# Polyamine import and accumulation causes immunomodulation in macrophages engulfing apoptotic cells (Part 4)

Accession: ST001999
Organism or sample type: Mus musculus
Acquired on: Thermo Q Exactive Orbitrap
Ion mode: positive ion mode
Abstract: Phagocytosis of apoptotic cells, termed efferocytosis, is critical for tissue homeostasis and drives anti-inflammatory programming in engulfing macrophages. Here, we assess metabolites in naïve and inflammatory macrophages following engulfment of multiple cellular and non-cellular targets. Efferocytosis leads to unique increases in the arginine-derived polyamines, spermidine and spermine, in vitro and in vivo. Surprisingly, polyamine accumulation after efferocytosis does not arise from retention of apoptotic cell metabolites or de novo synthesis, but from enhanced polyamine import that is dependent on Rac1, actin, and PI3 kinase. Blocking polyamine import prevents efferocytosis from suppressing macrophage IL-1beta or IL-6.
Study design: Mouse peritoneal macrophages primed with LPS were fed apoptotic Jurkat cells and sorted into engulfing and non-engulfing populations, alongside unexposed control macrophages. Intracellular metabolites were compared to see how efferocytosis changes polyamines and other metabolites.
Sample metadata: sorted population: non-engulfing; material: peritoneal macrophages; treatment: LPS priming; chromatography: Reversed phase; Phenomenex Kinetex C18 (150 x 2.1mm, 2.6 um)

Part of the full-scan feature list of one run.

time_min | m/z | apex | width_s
4.31 | 98.016 | 2.9e5 | 17
4.31 | 131.976 | 2.1e5 | 6
4.31 | 114.961 | 2.1e5 | 19
4.31 | 249.938 | 1.4e5 | 2
4.31 | 80.050 | 1.2e5 | 5
4.31 | 152.082 | 1.1e5 | 4
4.31 | 289.926 | 1.0e5 | 2
4.31 | 167.042 | 9.6e4 | 2
4.31 | 113.108 | 5.2e5 | 29
4.31 | 182.978 | 4.5e5 | 4
4.31 | 138.028 | 3.5e5 | 19
4.31 | 290.912 | 1.9e5 | 19
4.31 | 173.977 | 1.2e5 | 4
4.31 | 125.972 | 1.1e5 | 19
4.32 | 305.899 | 4.5e5 | 17
4.32 | 167.106 | 1.0e5 | 2
4.32 | 119.957 | 9.4e4 | 6
4.33 | 110.016 | 8.7e5 | 6
4.33 | 159.965 | 3.8e5 | 4
4.34 | 108.015 | 1.0e5 | 3
4.34 | 112.520 | 3.3e5 | 6
4.34 | 234.005 | 1.2e5 | 3
4.34 | 114.519 | 1.1e5 | 2
4.34 | 417.845 | 9.6e4 | 4
4.35 | 100.932 | 2.9e5 | 35
4.35 | 138.980 | 1.9e5 | 15
4.35 | 289.888 | 1.2e5 | 4
4.35 | 201.972 | 1.2e5 | 9
4.35 | 126.055 | 1.1e5 | 3
4.35 | 174.999 | 9.3e4 | 3
4.35 | 85.040 | 8.4e4 | 3
4.36 | 308.857 | 1.5e5 | 11
4.36 | 114.066 | 1.0e5 | 3
4.36 | 225.006 | 9.8e4 | 5
4.36 | 331.914 | 1.1e5 | 2
4.36 | 139.112 | 9.6e4 | 2
4.37 | 159.965 | 3.2e5 | 7
4.37 | 105.520 | 2.5e5 | 34
4.37 | 177.979 | 3.8e5 | 27
4.37 | 157.994 | 9.3e4 | 4
4.37 | 118.967 | 8.7e4 | 3
4.38 | 140.962 | 5.6e5 | 36
4.38 | 132.975 | 2.7e5 | 29
4.38 | 115.980 | 1.4e5 | 24
4.38 | 128.971 | 1.1e5 | 21
4.38 | 255.231 | 1.2e5 | 3
4.38 | 139.086 | 7.2e4 | 3
4.39 | 104.035 | 1.1e5 | 5
4.39 | 155.967 | 8.1e4 | 3
4.39 | 129.979 | 8.3e5 | 29
4.39 | 154.984 | 4.7e5 | 6
4.39 | 235.959 | 1.1e5 | 3
4.40 | 167.107 | 8.4e4 | 6
4.41 | 80.050 | 1.1e5 | 6
4.41 | 126.989 | 1.0e5 | 5
4.41 | 179.063 | 9.7e4 | 13
4.41 | 132.978 | 2.5e5 | 27
4.41 | 130.977 | 1.9e5 | 29
4.41 | 193.929 | 1.9e5 | 33
4.41 | 108.023 | 1.2e5 | 5
4.41 | 170.488 | 1.0e5 | 3
4.41 | 112.956 | 1.0e5 | 11
4.41 | 221.993 | 9.4e4 | 7
4.41 | 195.122 | 9.2e4 | 8
4.41 | 391.283 | 9.1e4 | 6
4.42 | 90.507 | 4.4e5 | 8
4.42 | 295.870 | 1.3e5 | 14
4.42 | 104.512 | 8.0e4 | 2
4.42 | 113.968 | 3.1e5 | 14
4.42 | 141.964 | 1.6e5 | 6
4.42 | 102.038 | 9.8e4 | 3
4.42 | 149.082 | 7.9e4 | 7
4.43 | 143.975 | 1.0e5 | 17
4.43 | 158.154 | 9.9e4 | 3
4.43 | 161.494 | 8.2e4 | 3
4.43 | 110.017 | 4.9e5 | 6
4.43 | 108.537 | 8.5e4 | 4
4.43 | 250.146 | 8.2e4 | 4
4.44 | 289.926 | 1.1e5 | 21
4.44 | 112.520 | 2.2e5 | 4
4.44 | 141.952 | 1.6e5 | 3
4.44 | 114.022 | 1.4e5 | 8
4.44 | 190.979 | 1.0e5 | 22
4.44 | 248.900 | 1.0e5 | 3
4.44 | 127.112 | 9.7e4 | 7
4.44 | 163.984 | 9.0e4 | 5
4.44 | 138.986 | 8.4e4 | 4
4.44 | 126.091 | 6.9e4 | 5
4.45 | 114.972 | 3.7e5 | 30
4.45 | 154.984 | 3.4e5 | 11
4.45 | 98.517 | 1.5e5 | 9
4.45 | 201.999 | 1.0e5 | 5
4.45 | 83.064 | 1.7e5 | 5
4.45 | 114.074 | 8.2e4 | 4
4.46 | 115.964 | 1.5e6 | 5
4.46 | 157.974 | 6.9e5 | 34
4.46 | 182.978 | 3.3e5 | 2
4.46 | 113.960 | 3.3e5 | 16
4.46 | 160.969 | 2.2e5 | 32
4.46 | 211.940 | 1.3e5 | 16
4.46 | 302.913 | 1.1e5 | 4
4.46 | 170.487 | 9.1e4 | 2
4.46 | 254.948 | 9.0e4 | 6
4.46 | 215.983 | 1.3e5 | 18
4.46 | 112.510 | 1.3e5 | 9
4.46 | 98.962 | 1.3e5 | 23
4.46 | 131.979 | 1.0e5 | 4
4.46 | 129.102 | 7.5e4 | 3
4.47 | 99.516 | 8.3e4 | 2
4.47 | 103.510 | 4.9e5 | 29
4.48 | 182.978 | 3.1e5 | 2
4.48 | 141.952 | 1.4e5 | 4
4.48 | 153.054 | 9.2e4 | 4
4.48 | 158.954 | 7.3e4 | 8
4.49 | 288.890 | 7.9e4 | 8
4.49 | 113.960 | 2.6e5 | 2
4.49 | 127.023 | 9.4e4 | 4
4.49 | 157.133 | 9.2e4 | 7
4.49 | 127.967 | 7.9e4 | 3
4.50 | 181.996 | 8.8e4 | 3
4.50 | 308.857 | 7.3e4 | 5
4.51 | 183.985 | 3.0e5 | 10
4.51 | 112.520 | 1.7e5 | 2
4.51 | 124.039 | 1.1e5 | 3
4.51 | 218.033 | 9.7e4 | 5
4.52 | 175.492 | 7.6e4 | 2
4.52 | 182.978 | 2.4e5 | 8
4.52 | 250.146 | 7.8e4 | 2
4.52 | 135.066 | 7.2e4 | 2
4.53 | 90.948 | 2.7e5 | 33
4.53 | 141.952 | 1.3e5 | 2
4.53 | 173.977 | 1.2e5 | 15
4.53 | 139.086 | 8.0e4 | 9
4.53 | 235.959 | 7.3e4 | 8
4.53 | 103.087 | 8.5e4 | 3
4.53 | 127.050 | 7.8e4 | 5
4.54 | 139.047 | 1.4e5 | 20
4.54 | 157.133 | 7.8e4 | 3
4.54 | 113.960 | 2.7e5 | 3
4.54 | 110.017 | 2.5e5 | 4
4.54 | 124.039 | 1.0e5 | 7
4.54 | 190.003 | 8.0e4 | 3
4.54 | 131.979 | 7.8e4 | 3
4.54 | 131.969 | 7.3e4 | 9
4.55 | 115.964 | 1.4e6 | 3
4.55 | 87.005 | 7.5e5 | 27
4.55 | 108.518 | 3.3e5 | 33
4.55 | 344.013 | 7.8e4 | 2
4.55 | 161.973 | 7.7e4 | 8
4.55 | 132.003 | 7.6e4 | 3
4.55 | 288.918 | 6.7e4 | 2
4.55 | 137.060 | 6.7e4 | 5
4.56 | 113.968 | 2.4e5 | 7
4.56 | 109.516 | 1.5e5 | 17
4.56 | 126.990 | 1.1e5 | 8
4.56 | 191.001 | 1.0e5 | 14
4.56 | 108.537 | 9.2e4 | 2
4.56 | 89.003 | 8.9e4 | 3
4.56 | 108.507 | 8.3e4 | 6
4.56 | 277.859 | 7.4e4 | 4
4.57 | 140.070 | 7.3e4 | 4
4.57 | 153.998 | 6.7e4 | 2
4.58 | 141.953 | 1.4e5 | 11
4.58 | 182.950 | 8.3e4 | 21
4.58 | 115.039 | 8.0e4 | 23
4.58 | 90.009 | 2.0e5 | 5
4.58 | 112.520 | 1.3e5 | 10
4.58 | 254.948 | 7.9e4 | 18
4.59 | 113.968 | 2.1e5 | 19
4.59 | 168.990 | 8.5e4 | 3
4.59 | 303.920 | 8.2e4 | 15
4.59 | 85.048 | 7.3e4 | 2
4.59 | 218.033 | 7.1e4 | 5
4.59 | 190.984 | 5.8e4 | 3
4.59 | 114.022 | 1.3e5 | 4
4.59 | 131.979 | 8.1e4 | 5
4.60 | 187.964 | 1.1e5 | 31
4.60 | 302.913 | 7.8e4 | 4
4.60 | 147.945 | 6.6e4 | 3
4.60 | 119.957 | 7.7e4 | 5
4.60 | 95.086 | 7.5e4 | 9
4.60 | 112.051 | 7.5e4 | 8
4.60 | 228.232 | 7.3e4 | 3
4.60 | 209.153 | 6.7e4 | 11
4.61 | 118.943 | 2.1e5 | 25
4.61 | 227.200 | 9.5e4 | 4
4.61 | 135.066 | 8.1e4 | 4
4.61 | 151.096 | 6.9e4 | 3
4.61 | 218.984 | 6.8e4 | 6
4.61 | 90.529 | 6.7e4 | 6
4.61 | 102.067 | 6.6e4 | 15
4.61 | 183.101 | 6.4e4 | 2
4.62 | 124.039 | 1.3e5 | 5
4.63 | 113.961 | 2.2e5 | 12
4.63 | 288.918 | 7.0e4 | 3
4.63 | 123.092 | 5.7e4 | 2
4.64 | 141.964 | 1.2e5 | 11
4.64 | 170.488 | 7.9e4 | 7
4.64 | 163.940 | 7.2e4 | 4
4.64 | 107.951 | 6.7e4 | 5
4.64 | 181.122 | 6.6e4 | 9
4.64 | 69.071 | 5.5e4 | 9
4.65 | 159.976 | 8.3e4 | 4
4.65 | 126.091 | 7.7e4 | 10
4.65 | 85.048 | 7.0e4 | 4
4.65 | 193.998 | 6.8e4 | 6
4.65 | 179.063 | 6.3e4 | 10
4.65 | 203.139 | 6.1e4 | 3
4.65 | 147.945 | 5.8e4 | 3
4.65 | 125.972 | 7.7e4 | 3
4.65 | 132.003 | 7.7e4 | 3
4.65 | 130.041 | 7.4e4 | 6
4.66 | 94.504 | 6.2e4 | 3
4.66 | 90.009 | 1.4e5 | 4
4.66 | 136.953 | 9.4e4 | 25
4.66 | 141.979 | 8.3e4 | 4
4.66 | 183.101 | 6.7e4 | 7
4.66 | 113.096 | 6.6e4 | 4
4.66 | 145.097 | 6.0e4 | 2
4.66 | 117.074 | 6.0e4 | 3
4.66 | 136.062 | 5.8e4 | 3
4.67 | 114.021 | 1.3e5 | 2
4.67 | 79.520 | 7.6e4 | 12
4.68 | 108.537 | 8.5e4 | 5
4.68 | 199.132 | 7.0e4 | 5
4.69 | 163.039 | 6.0e4 | 4
4.69 | 344.013 | 5.5e4 | 2
4.69 | 132.004 | 7.3e4 | 3
4.69 | 156.984 | 6.6e4 | 3
4.69 | 136.112 | 6.5e4 | 13
4.70 | 153.127 | 7.3e4 | 11
4.70 | 129.055 | 6.9e4 | 5
4.70 | 125.972 | 6.4e4 | 4
4.70 | 181.993 | 6.4e4 | 3
4.71 | 114.022 | 1.1e5 | 3
4.71 | 131.979 | 6.6e4 | 6
4.71 | 119.090 | 6.4e4 | 3
4.72 | 115.964 | 1.1e6 | 7
4.72 | 131.534 | 6.7e4 | 3
4.72 | 113.096 | 6.4e4 | 3
4.72 | 102.031 | 5.9e4 | 2
4.72 | 151.075 | 5.6e4 | 2
4.73 | 215.979 | 8.2e4 | 5
4.73 | 302.914 | 5.5e4 | 2
4.74 | 153.956 | 7.1e4 | 15
4.74 | 71.061 | 4.7e4 | 3
4.74 | 130.041 | 7.5e4 | 9
4.74 | 141.979 | 7.0e4 | 9
4.75 | 197.153 | 6.4e4 | 7
4.75 | 129.102 | 6.3e4 | 9
4.75 | 109.065 | 6.0e4 | 3
4.75 | 111.067 | 5.3e4 | 2
4.75 | 90.009 | 1.4e5 | 6
4.75 | 85.048 | 6.2e4 | 2
4.76 | 267.042 | 6.5e4 | 5
4.77 | 91.524 | 8.8e4 | 3
4.77 | 113.035 | 7.3e4 | 10
4.77 | 129.055 | 7.0e4 | 9
4.77 | 136.062 | 6.7e4 | 2
4.77 | 176.952 | 6.5e4 | 10
4.77 | 90.529 | 5.2e4 | 4
4.77 | 381.985 | 6.1e4 | 12
4.77 | 90.523 | 5.8e4 | 10
4.78 | 114.022 | 1.1e5 | 5
4.78 | 117.102 | 5.3e4 | 2
4.78 | 137.096 | 5.0e4 | 5
4.79 | 135.530 | 7.0e4 | 3
4.79 | 226.011 | 5.4e4 | 4
4.79 | 290.912 | 5.4e4 | 4
4.79 | 128.971 | 6.2e4 | 5
4.80 | 125.972 | 5.9e4 | 3
4.81 | 191.001 | 6.6e4 | 3
4.81 | 94.006 | 6.1e4 | 11
4.81 | 144.138 | 5.3e4 | 9
4.81 | 282.909 | 5.2e4 | 2
4.83 | 109.065 | 5.9e4 | 3
4.84 | 126.091 | 7.3e4 | 6
4.84 | 108.537 | 6.7e4 | 3
4.84 | 344.013 | 6.6e4 | 9
4.84 | 103.032 | 6.2e4 | 5
4.84 | 119.957 | 6.0e4 | 6
4.84 | 121.101 | 4.5e4 | 2
4.84 | 90.009 | 9.8e4 | 4
4.86 | 113.968 | 1.0e5 | 9
4.86 | 122.068 | 6.7e4 | 5
4.86 | 113.961 | 1.1e5 | 4
4.86 | 182.978 | 1.0e5 | 4
4.86 | 114.021 | 9.1e4 | 1
4.86 | 253.010 | 6.2e4 | 4
4.86 | 211.169 | 5.9e4 | 3
4.86 | 167.982 | 5.0e4 | 4
4.86 | 103.039 | 4.5e4 | 3
4.87 | 97.065 | 5.2e4 | 3
4.87 | 100.059 | 4.7e4 | 4
4.87 | 111.024 | 6.4e4 | 2
4.87 | 117.102 | 6.2e4 | 7
4.87 | 100.025 | 5.0e4 | 3
4.88 | 215.979 | 5.2e4 | 4
4.88 | 486.959 | 5.8e4 | 6
4.89 | 163.039 | 6.4e4 | 5
4.89 | 182.996 | 5.8e4 | 5
4.89 | 171.959 | 5.2e4 | 5
4.90 | 337.013 | 5.8e4 | 2
4.90 | 143.975 | 5.2e4 | 3
4.90 | 156.065 | 4.9e4 | 3
4.90 | 157.133 | 4.9e4 | 3
4.92 | 136.062 | 5.6e4 | 5
4.92 | 165.091 | 4.5e4 | 2
4.92 | 217.154 | 5.8e4 | 4
4.94 | 159.966 | 1.1e5 | 2
4.94 | 82.066 | 4.5e4 | 2
4.95 | 99.514 | 7.4e4 | 6
4.95 | 130.041 | 5.3e4 | 2
4.96 | 191.001 | 6.2e4 | 5
4.96 | 131.534 | 6.3e4 | 4
4.96 | 73.085 | 5.9e4 | 4
4.96 | 183.078 | 4.9e4 | 4
4.97 | 113.035 | 5.9e4 | 3
